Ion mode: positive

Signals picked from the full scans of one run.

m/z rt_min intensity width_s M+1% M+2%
619.448 17.16 2.9e1 6 - -
682.637 17.16 2.9e1 8 - -
573.521 17.16 2.6e1 5 - -
544.485 17.16 2.6e1 6 - -
556.582 17.16 2.5e1 6 - -
494.470 17.16 2.5e1 5 - -
103.958 17.16 2.0e1 19 - -
545.483 17.16 1.8e1 6 - -
710.668 17.16 1.6e1 5 - -
526.535 17.17 4.3e1 9 - -
685.210 17.17 3.6e1 11 - -
520.488 17.17 3.4e1 7 - -
615.557 17.17 3.2e1 5 - -
708.727 17.17 2.8e1 4 - -
506.473 17.17 2.6e1 7 - -
715.699 17.17 1.7e1 4 - -
365.900 17.17 1.7e1 6 - -
699.221 17.17 1.6e1 5 - -
859.608 17.17 4.6e1 8 72 -
551.527 17.17 4.0e1 10 - -
565.554 17.17 3.9e1 9 - -
720.735 17.17 2.5e1 5 - -
627.561 17.17 2.3e1 7 - -
598.635 17.17 1.9e1 5 - -
584.489 17.17 1.9e1 4 - -
719.738 17.17 1.8e1 4 - -
170.098 17.17 1.3e1 3 - -
691.170 17.17 1.1e1 4 - -
443.323 17.18 5.0e1 8 - -
510.501 17.18 4.2e1 15 - -
635.627 17.18 4.0e1 3 - -
680.703 17.18 3.9e1 10 - -
539.529 17.18 3.5e1 5 - -
401.943 17.18 3.1e1 4 - -
549.520 17.18 3.1e1 3 - -
304.296 17.18 1.5e1 4 - -
534.507 17.19 4.1e1 11 - -
651.662 17.19 4.0e1 6 - -
583.595 17.19 3.8e1 20 - -
577.552 17.19 3.8e1 11 - -
523.505 17.19 3.0e1 5 - -
585.512 17.19 2.6e1 6 - -
599.536 17.19 2.3e1 2 - -
275.169 17.19 1.9e1 3 - -
772.764 17.19 1.5e1 3 - -
621.606 17.20 4.6e1 4 - -
401.935 17.20 3.8e1 8 - -
422.332 17.20 3.3e1 9 - -
659.638 17.20 2.7e1 4 - -
533.485 17.20 2.4e1 7 - -
750.519 17.20 2.1e1 4 - -
839.629 17.20 1.9e1 4 - -
690.179 17.20 1.0e1 4 - -
487.367 17.21 4.2e1 9 - -
553.554 17.21 4.1e1 5 - -
586.526 17.21 3.4e1 6 - -
706.715 17.21 3.1e1 4 - -
617.593 17.21 2.5e1 6 - -
629.588 17.21 2.5e1 4 - -
393.297 17.21 1.9e1 3 - -
444.346 17.21 1.8e1 5 - -
197.976 17.21 1.6e1 4 - -
569.845 17.21 1.5e1 6 - -
559.380 17.21 1.3e1 6 - -
700.218 17.21 1.1e1 3 - -
343.985 17.21 1.0e1 5 - -
579.567 17.22 5.3e1 14 - -
540.550 17.22 5.2e1 5 - -
652.668 17.22 5.2e1 4 - -
607.598 17.22 5.1e1 12 - -
649.654 17.22 4.1e1 10 - -
469.931 17.22 3.7e1 3 - -
637.649 17.22 3.6e1 4 - -
687.662 17.22 2.8e1 5 - -
547.505 17.22 2.3e1 7 - -
537.920 17.22 2.1e1 7 - -
147.932 17.22 1.5e1 7 - -
572.505 17.23 3.7e1 3 - -
182.195 17.23 3.2e1 4 - -
508.488 17.23 3.1e1 12 - -
597.617 17.23 3.1e1 5 - -
663.471 17.23 2.9e1 5 - -
625.652 17.23 2.9e1 5 - -
558.505 17.23 2.7e1 6 - -
566.885 17.23 2.5e1 7 - -
511.501 17.23 2.3e1 4 - -
822.532 17.23 2.2e1 4 - -
584.501 17.23 2.2e1 4 - -
149.025 17.23 1.5e1 7 - -
614.561 17.23 4.0e1 5 - -
531.392 17.23 3.9e1 5 - -
215.131 17.23 3.8e1 3 - -
663.666 17.23 3.6e1 3 - -
702.684 17.23 3.4e1 6 - -
498.903 17.23 3.1e1 20 - -
587.524 17.23 2.6e1 5 - -
707.715 17.23 2.4e1 4 - -
555.564 17.23 2.2e1 6 - -
492.451 17.23 1.8e1 5 - -
516.439 17.23 1.8e1 6 - -
